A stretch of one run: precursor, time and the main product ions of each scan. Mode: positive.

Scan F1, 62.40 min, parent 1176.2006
1141.2577; 100
1127.1075; 94
1039.1317; 67
1143.2491; 33
1053.2482; 32
1159.2189; 30
1140.6417; 22
965.1281; 19
951.1454; 6
1158.2271; 6

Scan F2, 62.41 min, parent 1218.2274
1201.2118; 100
1057.7804; 90
1202.2289; 71
1056.7312; 68
1131.0095; 50
1027.1389; 49
852.6455; 48
1187.2510; 47
1131.9254; 42
1158.8950; 41

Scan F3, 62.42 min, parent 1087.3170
1039.0765; 100
1055.0442; 98
1070.9462; 84
355.0204; 52
429.1086; 43
503.1399; 28
1053.3451; 26
356.0104; 25
430.1069; 23
357.0611; 21

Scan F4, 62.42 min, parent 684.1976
341.0164; 100
355.0683; 49
359.0269; 46
221.0836; 40
429.0869; 23
149.0443; 22
225.0420; 19
281.0498; 19
400.9829; 16
207.0315; 14

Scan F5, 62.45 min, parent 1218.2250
1200.8685; 100
594.6805; 83
1200.1035; 83
1160.8608; 65
1113.9791; 57
1056.6005; 55
1156.5416; 55
1130.0315; 54
1158.9773; 37
1128.5834; 34

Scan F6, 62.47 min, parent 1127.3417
1040.1250; 100
966.2891; 29
1039.1985; 22
1040.9193; 14
1111.1709; 10
952.1012; 9
743.2454; 6
1110.3521; 6
609.0875; 6
965.1844; 6

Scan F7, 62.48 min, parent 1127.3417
1039.0767; 100
965.0695; 52
951.1180; 13
1069.3527; 12
1039.9896; 10
1109.9622; 10
905.1525; 8
877.0045; 8
1066.9033; 8
1108.9524; 7

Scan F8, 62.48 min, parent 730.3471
339.2881; 100
367.3188; 21
392.2907; 15
294.3143; 9
184.0724; 7
730.3436; 6
95.0850; 4
135.1163; 4
121.1009; 3
97.1004; 3

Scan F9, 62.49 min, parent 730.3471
392.3361; 100
339.3072; 22
364.2952; 20
712.6447; 18
367.3541; 8
711.9402; 2
390.3671; 2
670.5892; 2
589.6739; 2
713.6395; 1

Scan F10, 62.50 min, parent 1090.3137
1041.3524; 100
1057.0643; 88
1073.1614; 62
357.0887; 46
355.1689; 44
1040.4794; 40
356.0750; 39
1055.3861; 38
505.1934; 35
431.1352; 27

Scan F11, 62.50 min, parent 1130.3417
1114.0599; 100
1042.1013; 62
1026.0049; 38
968.1096; 23
1041.2347; 14
966.8995; 11
1113.0707; 10
1025.0762; 8
953.9788; 7
1042.9866; 6

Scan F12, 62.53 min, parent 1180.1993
1131.0769; 100
1145.2782; 50
1043.1025; 48
1163.0931; 31
1146.9806; 31
1057.0820; 23
1144.6715; 15
1041.9641; 14
1130.1619; 10
969.1537; 10

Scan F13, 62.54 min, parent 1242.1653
1193.0272; 100
1135.1504; 46
1207.1112; 30
1225.1740; 29
1105.1560; 27
1119.1167; 26
1209.1960; 22
1134.3104; 15
1104.0709; 9
1224.4159; 9

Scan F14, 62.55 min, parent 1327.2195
1189.1061; 100
1221.0786; 75
1101.0800; 45
1277.2057; 30
1188.2848; 27
1115.1038; 25
1205.0101; 21
1293.2772; 16
1100.1793; 11
1026.9561; 9

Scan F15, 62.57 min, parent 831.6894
183.9868; 100
813.7097; 37
788.5844; 25
669.7044; 10
787.5928; 6
690.6136; 4
668.7706; 2
414.2929; 2
708.6379; 2
772.5773; 2

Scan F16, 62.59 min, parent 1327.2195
1188.1270; 100
1220.1423; 71
1276.0608; 55
1100.0823; 43
1114.2144; 29
1292.0815; 22
1204.2021; 19
1187.1979; 19
1219.0925; 13
1202.1078; 12

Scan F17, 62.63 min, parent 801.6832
183.9788; 100
660.6432; 26
783.6937; 14
184.9644; 3
659.6566; 3

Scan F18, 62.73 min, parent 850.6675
850.6707; 100
184.0728; 17
185.0764; 1

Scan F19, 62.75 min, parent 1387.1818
1336.1027; 100
1248.1370; 83
1351.9917; 58
1264.1046; 36
1280.1282; 22
1262.2092; 21
1174.0286; 16
1335.3562; 15
1247.0387; 13
1190.1443; 11

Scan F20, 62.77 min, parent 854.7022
671.6118; 100
795.6030; 54
184.0726; 40
670.6069; 13
146.9814; 4
185.0761; 3
794.6000; 3
853.1844; 3
713.5866; 2

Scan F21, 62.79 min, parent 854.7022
795.7214; 100
794.7444; 11
655.6756; 10
836.8315; 5
811.6592; 5
184.0306; 4
796.7457; 3
671.7963; 2
713.7833; 2
837.8028; 2

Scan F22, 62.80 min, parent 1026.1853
728.9193; 100
149.0443; 60
221.0835; 58
594.9334; 50
534.9677; 41
147.0652; 38
460.9502; 35
654.9008; 30
742.9715; 30
400.9832; 29

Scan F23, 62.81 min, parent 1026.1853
993.1548; 100
905.0897; 22
992.5529; 18
1009.1095; 12
993.7711; 3
831.0434; 3
904.4492; 2
919.1083; 1
1007.9870; 1
817.1169; 1

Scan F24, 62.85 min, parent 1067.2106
980.2353; 100
1051.0984; 29
906.1891; 25
979.2180; 24
1008.2695; 17
892.1272; 14
905.5206; 10
1050.0504; 9
1009.0277; 8
1033.0192; 7

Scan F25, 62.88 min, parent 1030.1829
997.1987; 100
909.1627; 20
1013.1403; 16
996.2573; 12
908.2144; 4
907.2048; 3
998.1833; 1
835.1288; 1
1013.9781; 1
923.1195; 1

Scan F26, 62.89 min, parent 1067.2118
979.2341; 100
905.2444; 19
1049.9574; 17
1049.0289; 12
1031.9148; 9
476.3326; 7
1007.9245; 6
891.1645; 6
779.8618; 5
770.6519; 5

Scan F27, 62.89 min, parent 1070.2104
982.0751; 100
1010.7067; 39
1054.1162; 36
1025.8519; 27
1052.0121; 25
1008.9000; 20
1052.9650; 20
1054.7910; 19
882.7760; 18
958.5468; 17

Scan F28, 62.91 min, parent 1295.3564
1261.4122; 100
429.0772; 51
355.0599; 47
1260.7400; 38
503.1829; 23
430.0645; 21
1259.8802; 19
356.0662; 18
357.0863; 17
431.0953; 17

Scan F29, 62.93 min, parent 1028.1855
995.0927; 100
907.1257; 19
1011.1733; 14
906.3844; 4
1010.3518; 3
993.6592; 2
833.1199; 2
996.1468; 2
921.1743; 1
905.2553; 1

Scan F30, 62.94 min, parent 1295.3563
1260.2673; 100
429.0701; 37
355.0756; 28
430.1386; 20
503.1923; 16
356.1314; 16
504.1940; 12
1258.7510; 11
340.9828; 10
281.0684; 9

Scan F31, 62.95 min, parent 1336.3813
1249.0427; 100
1320.9534; 52
1026.8856; 20
796.5100; 17
1086.5702; 16
951.9456; 15
1082.8057; 12

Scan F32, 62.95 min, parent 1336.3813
1336.3619; 100
1248.0911; 41
1174.7999; 12
1159.9938; 12
952.2167; 11
633.8076; 10
1141.8896; 7
1024.9730; 5
1278.4021; 4
1174.0588; 4

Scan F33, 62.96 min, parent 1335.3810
1246.6085; 100
1173.1654; 90
1247.2375; 72
1159.1149; 44
1094.1713; 26
965.2931; 22
1250.5983; 20
1085.0071; 17
1298.8838; 16
1070.7904; 14

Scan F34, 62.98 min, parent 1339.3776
1251.2032; 100
1177.0553; 35
1251.8087; 33
1293.1493; 31
1323.9725; 31
843.6480; 27
1303.1432; 27
1028.0671; 24
1323.2229; 19
1054.9414; 17

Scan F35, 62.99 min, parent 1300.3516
1285.2894; 100
860.9150; 82
1157.3499; 81
391.1078; 80
338.1914; 76
126.1118; 76
861.9463; 74
208.2460; 69
283.2168; 67

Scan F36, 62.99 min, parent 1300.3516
1265.2845; 100
431.1491; 21
357.1084; 20
429.1596; 13
433.2363; 12

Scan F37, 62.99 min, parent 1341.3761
1325.1635; 100
1193.2933; 81
1253.0859; 73
1194.4211; 67
1017.3879; 43
1281.0154; 40
1283.1488; 36
1063.9694; 27
1326.2070; 27
801.2173; 26

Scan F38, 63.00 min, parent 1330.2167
1279.2448; 100
1191.2109; 74
1295.3114; 42
1223.1732; 38
1330.2195; 36
1278.5321; 25
1207.2238; 24
1205.2140; 23
1190.2430; 23
1117.2632; 21

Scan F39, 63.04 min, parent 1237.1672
1189.0337; 100
1205.0388; 93
1101.0825; 35
1220.9308; 33
1203.2463; 19
1115.1840; 12
1131.1437; 10
1100.0355; 9
1221.5323; 8
1027.0021; 7

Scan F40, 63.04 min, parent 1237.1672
1188.0969; 100
1204.0087; 91
1100.1281; 47
1220.1698; 41
1114.2292; 31
1202.0594; 15
1187.2568; 14
1219.3140; 13
1130.1748; 13
1026.0648; 11

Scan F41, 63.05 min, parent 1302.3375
1287.2733; 100
1286.3091; 79

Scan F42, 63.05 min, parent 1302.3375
1302.3976; 100
1301.4309; 50

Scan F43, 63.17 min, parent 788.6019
184.0174; 100
647.7025; 41
603.6160; 11
770.8475; 3
184.8899; 3
769.8016; 2
646.8280; 2
690.6023; 2
448.4058; 1
524.4550; 1

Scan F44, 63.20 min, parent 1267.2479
1233.2677; 100
1217.1904; 81
1143.3262; 62
1232.5220; 36
1129.3004; 35
1160.9531; 33
1142.5656; 27
1128.6608; 27
1041.1221; 17
1144.8776; 15

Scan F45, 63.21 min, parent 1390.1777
1339.1281; 100
1251.0481; 81
1265.1218; 76
1355.2205; 41
1266.9965; 35
1338.4984; 28
1250.2788; 24
1283.2146; 20
1177.1151; 17
1264.3152; 13

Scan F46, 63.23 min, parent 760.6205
619.6437; 100
184.0147; 24
421.3522; 19
393.3374; 12
420.3347; 12
422.3497; 11
365.2898; 11
742.6651; 10
364.3089; 9
392.3446; 9

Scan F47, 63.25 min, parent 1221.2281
1133.1984; 100
1202.9690; 95
1058.8190; 48
1205.1051; 46
1133.9220; 43
999.4443; 33
948.6911; 32
1204.0298; 31
596.7453; 30
1132.2151; 28

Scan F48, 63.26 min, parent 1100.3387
355.0473; 100
1038.3293; 93
429.0486; 79
355.9940; 66
430.1146; 57
504.0707; 53
503.0698; 49
1037.6824; 48
1012.9371; 38
281.0031; 28

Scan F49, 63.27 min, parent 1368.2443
1350.2736; 100
1325.9442; 67
1280.0298; 56
1309.1453; 48
1264.4548; 36
873.7708; 32
1351.1665; 31
1308.2241; 27
825.5496; 27
801.2200; 27

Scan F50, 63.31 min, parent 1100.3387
355.0868; 100
1037.1857; 62
429.1008; 54
503.0839; 37
1012.0889; 25
281.0834; 24
577.0643; 14
341.0445; 14
1013.0740; 10
1082.1418; 9

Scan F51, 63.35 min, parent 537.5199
281.2559; 100
297.2860; 45
225.1987; 40
263.2555; 40
141.0718; 23
155.0875; 21
239.2166; 19
169.0779; 18
127.0646; 16
519.5511; 14

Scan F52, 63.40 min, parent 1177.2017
1143.0991; 100
1129.1792; 38
1041.2183; 29
1055.2162; 13
1145.2517; 10
1161.1730; 8
1071.1003; 8
1040.2708; 5
967.1587; 5
953.1567; 3

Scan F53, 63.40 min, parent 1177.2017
1142.1715; 100
1128.1031; 45
1039.9384; 37
1054.1078; 18
1070.2555; 14
1144.2561; 10
1160.3000; 8
966.1243; 7
1140.9791; 6
952.2140; 5

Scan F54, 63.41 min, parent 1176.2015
1141.1316; 100
1127.0797; 38
1039.0615; 36
1068.9891; 11
1159.2545; 9
1143.1537; 9
1053.1326; 8
965.1725; 8
951.0506; 5
817.1360; 2

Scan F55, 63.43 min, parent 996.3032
445.1603; 100
371.0959; 98
355.0803; 83
429.1311; 55
341.0365; 45
519.1745; 25
266.9666; 24
281.0470; 21
503.1091; 15
908.2294; 11

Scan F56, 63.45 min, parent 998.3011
355.0600; 100
445.1150; 96
371.0333; 90
341.0841; 58
447.1304; 57
372.1597; 56
429.1847; 54
373.1727; 50
431.0646; 48
446.1910; 44

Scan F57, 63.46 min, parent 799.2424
739.6866; 100
183.9631; 77
657.6526; 28
781.8061; 27
740.5867; 24
658.6526; 24
755.6844; 17
738.7969; 15
780.6764; 12
591.6262; 8

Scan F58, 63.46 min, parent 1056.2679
355.0683; 100
341.0165; 53
281.0499; 41
266.9982; 28
285.0085; 28
359.0273; 24
299.0605; 20
149.0444; 16
429.0873; 13
225.0418; 11

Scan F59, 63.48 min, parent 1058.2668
355.0417; 100
371.0684; 84
445.1077; 60
356.0565; 46
446.0906; 44
357.0146; 44
340.9958; 44
373.0948; 43
372.0856; 43
429.1104; 43

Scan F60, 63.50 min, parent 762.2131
184.0726; 100
283.0470; 87
281.0500; 71
149.0443; 66
343.0141; 64
282.0507; 51
417.0330; 48
221.0836; 47
301.0581; 39
357.0664; 38

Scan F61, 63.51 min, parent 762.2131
283.0332; 100
507.1448; 85
505.1990; 82
281.0471; 58
506.1516; 55
431.1039; 53
282.0423; 52
433.1150; 35
432.1378; 29
284.0303; 29

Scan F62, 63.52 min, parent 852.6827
852.6873; 100
184.0728; 17
185.0765; 1

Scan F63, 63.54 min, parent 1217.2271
1041.1011; 100
1199.0063; 93
1129.2949; 74
1199.9816; 50
1127.2111; 44
1113.5460; 39
664.5645; 32
1054.9501; 28
1040.2977; 27
1186.3586; 27

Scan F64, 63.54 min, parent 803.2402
184.0196; 100
661.7269; 16
662.8152; 9
184.9752; 6
491.3115; 5
785.8596; 5
784.8458; 3
759.7525; 2
715.0542; 2
463.3225; 2

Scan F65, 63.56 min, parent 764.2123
283.0471; 100
184.0726; 76
419.0309; 60
343.0141; 59
284.0478; 50
345.0124; 49
281.0502; 48
149.0443; 47
301.0575; 47
344.0142; 42

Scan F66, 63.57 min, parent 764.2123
283.0392; 100
507.1392; 92
284.0201; 59
509.1259; 54
508.1578; 52
506.1508; 49
285.0329; 47
433.1217; 46
282.0425; 35
432.1154; 30

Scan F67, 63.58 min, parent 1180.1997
1145.1830; 100
1163.1055; 80
1131.2427; 55
1043.1968; 34
1073.3013; 28
1147.2643; 22
1057.2189; 22
1130.4688; 14
1146.3926; 13
1042.4426; 13

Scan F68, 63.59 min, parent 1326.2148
1189.1425; 100
1277.1935; 87
1221.1628; 76
1293.3241; 34
1101.1555; 27
1203.3921; 25
1115.1820; 17
1292.4872; 13
1188.1888; 13
1205.2848; 13

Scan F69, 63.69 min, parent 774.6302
184.0251; 100
633.6826; 10
731.6288; 4
756.7878; 3
184.8745; 3
619.8091; 1
755.8848; 1
510.5273; 1

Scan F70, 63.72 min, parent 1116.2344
994.1986; 100
1068.1532; 75
1100.1632; 69
1010.3148; 51
1082.1945; 34
993.2533; 25
980.1783; 24
1084.3810; 19
906.2330; 16
1009.5678; 16

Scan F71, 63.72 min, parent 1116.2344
993.1489; 100
1067.1180; 58
1009.2158; 44
1099.1362; 44
1081.1481; 33
979.2143; 24
1083.1466; 22
905.1476; 20
1008.5554; 11
891.1302; 10

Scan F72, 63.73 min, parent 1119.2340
996.1490; 100
1012.1231; 71
1070.1716; 63
1102.1432; 60
623.6831; 55
622.7349; 38
995.2299; 34
1084.1738; 33
1086.2263; 24
982.1191; 23

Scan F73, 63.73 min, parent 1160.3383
1111.2081; 100
429.1326; 88
1071.9956; 69
355.1817; 66
1143.0496; 61
938.0519; 59
503.2838; 56
1142.2389; 56
730.1660; 43
1124.3798; 31

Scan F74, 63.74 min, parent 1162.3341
1113.3138; 100
429.1870; 71
355.1261; 66
1112.3319; 47
1127.2145; 47
431.2100; 44
371.1197; 31
357.1987; 28
1144.8359; 25
1101.9504; 23

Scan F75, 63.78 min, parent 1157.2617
1139.4619; 100
1118.2357; 46
1097.2349; 41
1053.1958; 39
1140.1702; 39
519.5335; 35
619.7250; 27
1121.3181; 24
1099.7103; 24
1017.6945; 23

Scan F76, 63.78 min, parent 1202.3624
1186.0769; 100
1115.2222; 65
1185.0681; 63
1193.4081; 41
1026.3778; 30
722.1893; 27
1091.1298; 27
1114.2404; 25
1144.3208; 22
549.3273; 21

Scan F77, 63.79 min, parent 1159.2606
1141.2268; 100
1070.9891; 98
548.4761; 39
576.4853; 32
1124.1444; 28
1071.9121; 28
997.2615; 27
501.5043; 24
668.7600; 22
275.2239; 20

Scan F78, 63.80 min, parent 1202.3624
1114.2723; 100
1040.5173; 26
1184.0505; 21
1185.2908; 15
607.7797; 13
1041.6072; 12
1107.3937; 12
906.3262; 11
864.0956; 10
1039.5399; 10

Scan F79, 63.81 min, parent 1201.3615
1113.2018; 100
1025.0585; 54
1039.2092; 49
1141.2433; 43
1183.1880; 33
837.8275; 28
1159.6599; 24
1184.2424; 21
1143.0065; 21
547.3037; 20

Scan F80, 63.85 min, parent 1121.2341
1086.1443; 100
998.1189; 71
1072.1508; 55
1014.1252; 52
1104.1395; 36
625.7064; 24
984.1461; 22
997.2215; 22
624.7252; 21
1088.1168; 20

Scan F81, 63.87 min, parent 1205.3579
1054.2472; 100
1187.2065; 61
1117.0675; 56
1188.0658; 48
1070.2458; 47
1145.2177; 43
1093.2041; 35
1197.2675; 35
1094.3236; 32
1103.5814; 30

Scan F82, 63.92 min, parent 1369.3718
1335.1836; 100
429.1705; 31
355.1004; 28
341.1919; 14
430.0970; 13
431.2191; 13
356.1362; 13
1333.4052; 9
504.2551; 8
503.1843; 8

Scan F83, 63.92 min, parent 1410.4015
1322.4493; 100
746.5814; 67
1248.9297; 49
1393.1298; 48
1247.8060; 47
810.8187; 44
837.6996; 33
324.8539; 32
1267.3302; 31
1350.2185; 30

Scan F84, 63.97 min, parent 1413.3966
1397.4193; 100
1265.9263; 62
1266.6833; 53
787.7522; 52
1325.0938; 52
1209.8025; 40
1395.7032; 32
1394.8699; 32
1116.9915; 30
1353.8053; 28

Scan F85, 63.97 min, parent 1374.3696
639.2828; 100
893.3883; 88
330.8490; 87
96.0401; 86
1148.2098; 85
1240.0524; 82
1330.4507; 79
306.8127; 78
399.1613; 78
124.0484; 77

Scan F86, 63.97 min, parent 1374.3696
1339.3936; 100
1338.7898; 78
1337.7133; 43
355.1306; 24
357.1587; 23
431.1625; 22
429.1352; 21
356.0989; 20
430.0221; 20
433.1838; 19

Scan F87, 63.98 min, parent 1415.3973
1399.2219; 100
869.5861; 80
843.4218; 70
825.5200; 55
1400.3619; 51
895.4258; 39
1398.1986; 38
1268.2637; 31
851.4769; 28
1267.3510; 28

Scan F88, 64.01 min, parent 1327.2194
1276.0933; 100
1188.1449; 52
1292.3615; 32
1220.0641; 32
1291.5767; 23
1114.0305; 17
1204.2573; 13
1187.2286; 12
1201.8839; 11
1100.0266; 10

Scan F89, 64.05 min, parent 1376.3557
1375.5022; 100
1376.4054; 82

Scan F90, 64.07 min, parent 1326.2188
1275.2078; 100
1291.1263; 85
1187.1891; 53
1219.1055; 34
1274.5773; 30
1201.2487; 28
1203.1006; 26
1099.0238; 20
1113.2249; 15
1290.0005; 12

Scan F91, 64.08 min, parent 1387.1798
1337.2203; 100
1249.2014; 58
1353.2211; 56
1265.1531; 46
1263.1658; 40
1281.1378; 32
1175.2738; 27
1248.2017; 26
1323.1942; 24
1235.1504; 18

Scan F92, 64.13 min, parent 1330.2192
1279.1342; 100
1295.0725; 83
1190.9674; 50
1205.1382; 21
1223.2744; 18
1241.1666; 16
1207.3224; 10
1103.1768; 9
1278.0079; 9
1189.0479; 7

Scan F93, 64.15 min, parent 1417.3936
1276.1809; 100
1401.3326; 76
1350.2083; 61
1402.2438; 41
1382.1849; 39
1292.3210; 28
844.5349; 27
852.6093; 27
1220.2140; 26
1275.5051; 25

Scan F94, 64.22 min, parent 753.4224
379.3314; 100
361.3511; 34
339.9907; 23
736.4933; 21
735.7661; 7
734.8116; 2
392.3413; 2
265.2427; 1
291.2334; 1
709.6499; 1

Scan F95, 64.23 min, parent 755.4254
379.3760; 100
381.4586; 80
380.3936; 54
738.4221; 50
361.3931; 41
737.7471; 31
695.5226; 19
342.0079; 18
340.0198; 14
696.4890; 11

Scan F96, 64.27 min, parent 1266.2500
1216.1840; 100
1128.1517; 18
1232.2281; 11
1040.2183; 8
1179.1417; 7
1160.2783; 7
1249.3176; 5
1250.3129; 5
1127.3251; 5
1142.2216; 5

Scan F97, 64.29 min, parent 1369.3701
1334.2719; 100
429.1057; 49
355.0656; 40
341.0508; 19
503.2377; 18
430.1466; 18
1333.1971; 17
356.1553; 13
281.0685; 12
1316.8684; 12

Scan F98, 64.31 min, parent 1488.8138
744.6776; 100
1356.3916; 77
1411.4658; 76
1449.9692; 66
1417.5342; 60
1386.0610; 59
1473.0608; 58
627.7913; 57
1169.6398; 57
1472.3053; 52

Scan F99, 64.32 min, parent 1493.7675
891.5261; 100
1475.9491; 44
873.4755; 31
1472.8094; 30
1484.9374; 30
877.5736; 29
875.5233; 24
902.4358; 22
1195.1090; 21
893.4701; 20

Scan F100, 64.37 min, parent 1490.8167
900.6268; 100
874.5472; 80
899.5411; 69
1210.7594; 67
1430.2244; 62
873.5740; 53
1236.8265; 49
1402.4215; 48
1391.3373; 39
1188.9114; 38

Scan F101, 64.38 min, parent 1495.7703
871.5110; 100
623.6134; 94
1423.2961; 84
873.5963; 69
1459.9955; 68
893.7036; 68
897.4614; 68
791.7412; 59
1478.2175; 58
1192.1051; 55

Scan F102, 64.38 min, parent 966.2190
669.9537; 100
221.0836; 87
149.0443; 83
595.9354; 51
668.9525; 48
147.0651; 46
535.9686; 38
594.9344; 36
534.9678; 33
460.9495; 26

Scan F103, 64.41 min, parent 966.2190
668.9537; 100
149.0443; 86
594.9341; 75
534.9678; 63
221.0839; 59
147.0652; 46
460.9491; 40
281.0495; 33
400.9831; 33
225.0420; 19

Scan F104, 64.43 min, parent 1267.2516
1218.1685; 100
1130.1682; 45
1234.0040; 41
1162.2384; 21
1042.0885; 18
1251.1749; 15
1144.0754; 12
1056.1350; 12
1146.1915; 12
1128.0858; 11

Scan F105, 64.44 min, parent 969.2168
149.0444; 100
221.0836; 93
671.9515; 90
670.9519; 63
147.0651; 59
597.9329; 46
596.9332; 43
669.9534; 36
537.9668; 34
536.9667; 30

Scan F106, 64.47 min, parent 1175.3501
1112.3097; 100
1087.0568; 98
926.2369; 41
1158.1625; 33
429.1392; 33
1087.9996; 32
1085.1342; 30
880.5418; 27
924.9272; 25
839.7944; 22

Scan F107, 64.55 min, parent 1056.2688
934.2072; 100
950.2809; 81
1021.8433; 26
949.5482; 24
934.8292; 19
1040.1864; 15
933.1229; 13
969.0548; 11
846.1414; 8
1039.1748; 7

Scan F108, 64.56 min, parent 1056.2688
933.1255; 100
949.2023; 72
968.2024; 16
1039.2200; 12
948.1826; 10
933.7655; 7
894.2058; 6
845.1133; 6
1038.0227; 6
967.1485; 5

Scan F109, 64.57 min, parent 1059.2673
936.3609; 100
952.2493; 72
1023.8371; 29
951.3940; 22
935.3165; 21
950.5226; 17
999.6945; 13
1041.9957; 12
1040.9171; 11
934.2281; 9

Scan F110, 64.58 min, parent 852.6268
711.7402; 100
184.0206; 12
792.7313; 10
793.7106; 7
425.4875; 2

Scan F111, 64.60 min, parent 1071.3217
371.0427; 100
445.1024; 92
355.0913; 78
429.0500; 65
447.1236; 63
340.9995; 57
446.1417; 47
372.0576; 46
373.0568; 41
431.0873; 38

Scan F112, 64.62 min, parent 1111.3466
1094.1764; 100
839.9122; 60
1094.9637; 58
1025.2075; 56
1053.0657; 52
1054.0118; 32
937.1029; 24
1039.1316; 18
535.0793; 18
918.6396; 18

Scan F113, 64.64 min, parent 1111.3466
1094.1686; 100
1093.0621; 96
839.9760; 53
1052.0920; 49
1051.1641; 43
1053.2611; 39
1095.2808; 31
1026.9563; 27
1068.0977; 26
1075.9242; 26

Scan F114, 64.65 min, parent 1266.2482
1215.1542; 100
1231.2292; 73
1127.1998; 34
1141.2069; 16
1248.0676; 12
1159.2905; 12
1143.0994; 10
1053.1501; 9
1039.0676; 9
1230.0880; 8

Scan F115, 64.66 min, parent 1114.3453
1026.1357; 100
1096.0613; 68
1027.1267; 60
1024.3958; 36
1097.1360; 32
952.0942; 32
893.1758; 28
818.9016; 26
490.5099; 25
1078.2114; 17

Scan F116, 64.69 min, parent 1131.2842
355.0684; 100
341.0164; 67
281.0499; 56
285.0082; 42
356.0694; 42
266.9979; 38
357.0658; 33
359.0282; 28
342.0157; 23
299.0600; 22

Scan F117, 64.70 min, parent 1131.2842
355.0683; 100
341.0169; 65
281.0497; 59
356.0695; 50
266.9982; 45
285.0083; 39
342.0176; 28
359.0282; 23
299.0594; 22
282.0500; 17

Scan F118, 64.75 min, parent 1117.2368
1011.1588; 100
995.1241; 29
1083.3441; 17
1010.5228; 15
1069.0526; 13
1009.5306; 11
907.2612; 9
994.3950; 8
622.7438; 7
1082.4001; 7

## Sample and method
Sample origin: Homo sapiens
Mass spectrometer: LTQ Orbitrap Velos
Material: Calu-3 2B4 cells
Treatment: MERS-CoV expressing RFP infection
Time: 0 hours
Method: lipidomics, positive mode
Project: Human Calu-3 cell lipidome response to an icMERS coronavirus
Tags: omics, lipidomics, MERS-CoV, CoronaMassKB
